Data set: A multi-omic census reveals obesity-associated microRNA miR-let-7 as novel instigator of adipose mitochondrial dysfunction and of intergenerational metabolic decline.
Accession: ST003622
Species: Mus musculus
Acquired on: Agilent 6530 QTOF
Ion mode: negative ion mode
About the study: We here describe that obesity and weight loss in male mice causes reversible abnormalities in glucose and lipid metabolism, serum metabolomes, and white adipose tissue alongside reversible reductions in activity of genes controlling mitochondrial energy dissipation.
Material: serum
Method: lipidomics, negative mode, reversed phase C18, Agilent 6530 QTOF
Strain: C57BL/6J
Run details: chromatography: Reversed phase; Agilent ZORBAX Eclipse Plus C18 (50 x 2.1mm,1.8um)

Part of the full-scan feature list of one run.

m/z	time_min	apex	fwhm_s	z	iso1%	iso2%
311.166	8.30	1.2e3	17	-	-	-
454.114	8.30	1.2e3	5	-	-	-
269.086	8.30	1.7e3	17	-	-	-
403.117	8.30	1.3e3	23	-	-	-
366.991	8.30	1.2e3	5	-	-	-
217.120	8.31	2.6e3	3	-	-	-
1015.793	8.31	1.3e3	15	-	-	-
340.127	8.31	1.1e3	8	-	-	-
401.131	8.32	1.3e3	6	-	-	-
159.076	8.33	1.6e3	9	-	-	-
482.147	8.33	1.4e3	6	-	-	-
160.973	8.34	1.8e3	59	-	-	-
219.003	8.34	1.6e3	26	-	-	-
520.966	8.34	1.1e3	22	-	-	-
1038.785	8.34	1.1e3	9	-	-	-
430.154	8.34	1.1e3	27	-	-	-
448.998	8.35	2.0e3	55	-	-	-
203.025	8.35	1.5e3	22	-	-	-
403.005	8.36	1.7e3	4	-	-	-
376.101	8.36	1.7e3	3	-	-	-
240.977	8.36	1.2e3	27	-	-	-
277.181	8.37	1.7e3	8	-	-	-
477.465	8.38	2.3e3	8	1	46	-
195.081	8.38	1.4e3	14	-	-	-
716.625	8.38	1.1e3	5	-	-	-
772.657	8.39	1.2e3	13	-	-	-
238.994	8.39	1.3e3	7	-	-	-
824.661	8.39	1.3e3	8	1	58	-
146.969	8.39	1.1e3	24	-	-	-
697.646	8.40	3.0e3	9	1	32	-
223.137	8.40	2.5e3	7	-	-	-
226.979	8.40	1.2e3	10	-	-	-
746.641	8.40	1.2e3	12	-	-	-
672.600	8.41	2.0e3	8	1	38	-
233.027	8.41	1.4e3	23	-	-	-
375.177	8.41	1.3e3	26	-	-	-
240.092	8.41	1.3e3	5	-	-	-
682.638	8.41	1.2e3	4	-	-	-
777.005	8.41	1.1e3	55	-	-	-
171.095	8.41	1.1e3	5	-	-	-
520.906	8.42	1.2e3	18	-	-	-
138.018	8.42	1.1e3	3	-	-	-
794.646	8.43	1.6e3	10	1	54	-
680.644	8.44	2.3e3	13	1	52	-
710.022	8.44	1.5e3	22	-	-	-
678.637	8.44	1.3e3	9	1	53	-
299.143	8.44	1.2e3	6	-	-	-
366.996	8.44	1.4e3	13	-	-	-
716.632	8.45	1.4e3	8	1	58	52
770.670	8.46	1.1e3	13	-	-	-
682.633	8.47	1.3e3	16	-	-	-
209.003	8.49	3.0e3	73	-	-	-
155.025	8.49	1.5e3	4	-	-	-
226.977	8.49	1.4e3	9	-	-	-
240.092	8.49	1.3e3	3	-	-	-
487.301	8.49	1.2e3	51	-	-	-
792.858	8.49	1.1e3	27	-	-	-
766.686	8.49	1.5e3	9	1	52	-
387.195	8.49	1.2e3	3	-	-	-
684.973	8.50	1.8e3	11	-	-	-
686.994	8.50	1.1e3	21	-	-	-
159.077	8.52	1.5e3	7	-	-	-
134.047	8.52	1.2e3	2	-	-	-
288.023	8.53	1.6e3	4	-	-	-
287.989	8.53	1.6e3	5	-	-	-
301.009	8.53	1.1e3	9	-	-	-
234.972	8.54	1.2e3	3	-	-	-
197.048	8.55	2.2e3	24	-	-	-
734.658	8.55	1.1e3	10	-	-	-
401.136	8.56	1.1e3	9	-	-	-
138.019	8.57	1.6e3	27	-	-	-
415.303	8.57	1.4e3	14	-	-	-
225.017	8.57	1.4e3	14	-	-	-
337.226	8.59	1.6e3	29	-	-	-
160.972	8.59	1.5e3	4	-	-	-
523.002	8.59	1.3e3	26	-	-	-
195.084	8.59	1.3e3	7	-	-	-
438.966	8.59	1.2e3	51	-	-	-
217.120	8.60	2.7e3	11	-	-	-
225.011	8.60	1.2e3	4	-	-	-
474.400	8.60	1.1e3	31	-	-	-
179.056	8.62	1.6e3	42	-	-	-
101.000	8.63	2.0e3	25	-	-	-
305.157	8.63	1.8e3	5	-	-	-
560.991	8.63	1.1e3	23	-	-	-
155.000	8.64	2.4e3	26	-	-	-
299.141	8.64	1.4e3	5	-	-	-
234.974	8.65	1.2e3	16	-	-	-
160.060	8.66	1.1e3	5	-	-	-
240.095	8.67	1.4e3	11	-	-	-
602.976	8.67	1.1e3	15	-	-	-
202.028	8.68	1.4e3	12	-	-	-
297.081	8.68	1.4e3	17	-	-	-
725.669	8.69	2.3e3	11	-	-	-
440.997	8.69	1.5e3	34	-	-	-
155.026	8.69	1.4e3	2	-	-	-
712.656	8.70	1.6e3	6	-	-	-
662.642	8.70	1.2e3	10	-	-	-
179.055	8.71	1.6e3	32	-	-	-
726.658	8.71	1.3e3	2	-	-	-
401.136	8.71	1.2e3	5	-	-	-
776.634	8.71	1.2e3	14	-	-	-
195.080	8.72	1.1e3	5	-	-	-
698.620	8.73	2.3e3	11	-	-	-
692.653	8.73	2.1e3	13	1	56	-
780.703	8.73	1.9e3	10	1	59	-
1036.999	8.73	1.3e3	73	-	-	-
478.987	8.73	1.2e3	22	-	-	-
700.618	8.73	1.2e3	9	-	-	-
808.663	8.73	1.6e3	9	-	-	-
489.282	8.73	1.5e3	55	-	-	-
730.644	8.73	1.4e3	10	1	56	-
520.966	8.73	1.2e3	3	-	-	-
649.013	8.73	1.1e3	10	-	-	-
417.034	8.74	1.7e3	43	-	-	-
203.100	8.74	1.1e3	62	-	-	-
694.664	8.75	2.5e3	13	1	50	-
699.624	8.75	1.2e3	9	-	-	-
353.203	8.76	1.7e3	8	-	-	-
325.181	8.76	1.3e3	25	-	-	-
301.005	8.76	1.2e3	9	-	-	-
319.228	8.76	1.1e3	26	-	-	-
311.168	8.76	1.1e3	9	-	-	-
134.044	8.76	1.1e3	17	-	-	-
376.100	8.77	1.8e3	22	-	-	-
238.997	8.77	1.3e3	32	-	-	-
403.002	8.78	2.3e3	50	-	-	-
219.001	8.78	1.5e3	4	-	-	-
160.974	8.79	1.9e3	21	-	-	-
389.025	8.79	1.1e3	18	-	-	-
223.139	8.80	2.8e3	7	-	-	-
220.996	8.80	1.7e3	20	-	-	-
430.153	8.80	1.1e3	22	-	-	-
169.059	8.80	1.1e3	7	-	-	-
725.656	8.81	1.3e3	3	-	-	-
269.244	8.81	1.3e3	18	-	-	-
160.057	8.81	1.2e3	6	-	-	-
321.000	8.82	2.1e3	42	-	-	-
181.068	8.82	1.4e3	45	-	-	-
421.156	8.83	1.8e3	23	-	-	-
415.303	8.83	1.4e3	13	-	-	-
605.002	8.83	1.4e3	12	-	-	-
146.969	8.83	1.2e3	11	-	-	-
478.983	8.83	1.2e3	5	-	-	-
142.115	8.83	1.1e3	12	-	-	-
766.979	8.83	1.1e3	5	-	-	-
203.023	8.83	1.5e3	6	-	-	-
520.966	8.84	1.3e3	3	-	-	-
520.907	8.84	1.2e3	59	-	-	-
675.024	8.84	1.1e3	7	-	-	-
225.013	8.86	1.4e3	2	-	-	-
423.135	8.86	1.3e3	47	-	-	-
171.096	8.86	1.1e3	4	-	-	-
447.029	8.87	1.5e3	80	-	-	-
240.093	8.87	1.2e3	3	-	-	-
604.997	8.87	1.1e3	7	-	-	-
154.999	8.88	2.5e3	8	-	-	-
356.963	8.88	1.2e3	42	-	-	-
383.170	8.88	1.1e3	6	-	-	-
280.977	8.88	2.1e3	41	-	-	-
219.004	8.88	1.5e3	14	-	-	-
353.199	8.89	1.7e3	10	-	-	-
240.976	8.89	1.3e3	22	-	-	-
421.158	8.90	1.6e3	7	-	-	-
826.994	8.90	1.1e3	25	-	-	-
365.028	8.91	2.0e3	36	-	-	-
337.229	8.92	1.3e3	7	-	-	-
403.117	8.92	1.2e3	23	-	-	-
447.029	8.93	1.5e3	2	-	-	-
774.671	8.93	1.2e3	11	-	-	-
130.942	8.94	1.4e3	187	-	-	-
301.007	8.94	1.3e3	16	-	-	-
745.001	8.94	1.1e3	21	-	-	-
764.705	8.94	1.1e3	7	-	-	-
307.023	8.95	1.4e3	34	-	-	-
708.658	8.96	1.6e3	3	-	-	-
852.688	8.96	1.3e3	7	-	-	-
134.044	8.96	1.2e3	29	-	-	-
240.978	8.97	1.3e3	11	-	-	-
234.976	8.97	1.1e3	10	-	-	-
649.010	8.98	1.5e3	59	-	-	-
605.007	8.98	1.2e3	5	-	-	-
708.670	8.99	2.0e3	8	-	-	-
485.006	8.99	1.6e3	60	-	-	-
441.001	8.99	1.4e3	9	-	-	-
138.019	9.00	1.2e3	22	-	-	-
520.964	9.01	1.5e3	9	-	-	-
142.116	9.01	1.3e3	4	-	-	-
226.978	9.01	1.3e3	14	-	-	-
240.097	9.01	1.2e3	7	-	-	-
769.708	9.01	1.2e3	9	-	-	-
253.030	9.02	1.8e3	45	-	-	-
337.225	9.02	1.2e3	7	-	-	-
307.026	9.02	1.5e3	3	-	-	-
311.165	9.02	1.2e3	21	-	-	-
198.972	9.02	1.1e3	45	-	-	-
794.719	9.02	1.1e3	12	1	56	-
101.000	9.03	2.1e3	22	-	-	-
202.029	9.03	1.5e3	28	-	-	-
299.143	9.03	1.4e3	17	-	-	-
